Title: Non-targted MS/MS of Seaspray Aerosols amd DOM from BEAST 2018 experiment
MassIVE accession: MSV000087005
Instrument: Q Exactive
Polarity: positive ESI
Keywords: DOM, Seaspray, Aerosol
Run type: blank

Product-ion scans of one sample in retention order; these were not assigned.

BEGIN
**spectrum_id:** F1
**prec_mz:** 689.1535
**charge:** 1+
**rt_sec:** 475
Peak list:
(91.0567, 11.8)
(92.0559, 2.3)
(93.0537, 2.5)
(106.8614, 1.8)
(125.1690, 1.8)
(139.9586, 2.2)
(167.0544, 2.9)
(210.2333, 2.3)
(225.0409, 2.6)
(226.0433, 1.9)
(227.0404, 3.2)
(239.0937, 4.0)
(241.7269, 1.8)
(242.0937, 2.9)
(301.0547, 2.4)
(302.0583, 2.3)
(320.9211, 2.1)
(360.0288, 2.8)
(361.0269, 3.1)
(362.0281, 4.5)
(363.0215, 3.4)
(432.0863, 3.6)
(433.0826, 2.8)
(621.4287, 30.9)
(689.1539, 100.0)
END

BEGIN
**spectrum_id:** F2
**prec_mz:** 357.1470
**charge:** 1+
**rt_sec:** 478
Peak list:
(143.0475, 5.3)
(159.0638, 9.2)
(297.0928, 27.7)
(327.1762, 20.8)
(330.6559, 5.8)
(357.1455, 100.0)
END

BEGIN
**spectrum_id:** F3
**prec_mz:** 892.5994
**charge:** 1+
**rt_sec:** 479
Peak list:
(204.1574, 3.7)
(430.3637, 4.8)
(487.5919, 3.7)
(492.2874, 4.9)
(556.6332, 4.0)
(620.4229, 19.5)
(747.6575, 4.3)
(856.6223, 90.1)
(892.5988, 100.0)
END

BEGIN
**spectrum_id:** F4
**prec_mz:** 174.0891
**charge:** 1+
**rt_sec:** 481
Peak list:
(92.0363, 28.0)
(106.0520, 5.5)
(111.0545, 4.7)
(132.0548, 4.1)
(133.0626, 52.7)
(147.0783, 5.1)
(150.9744, 22.9)
(165.0076, 4.9)
(174.0890, 100.0)
END

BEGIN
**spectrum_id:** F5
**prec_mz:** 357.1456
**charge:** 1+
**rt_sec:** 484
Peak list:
(90.9761, 100.0)
(220.9333, 77.7)
(288.9205, 28.2)
(297.0930, 12.3)
(357.1471, 60.1)
END
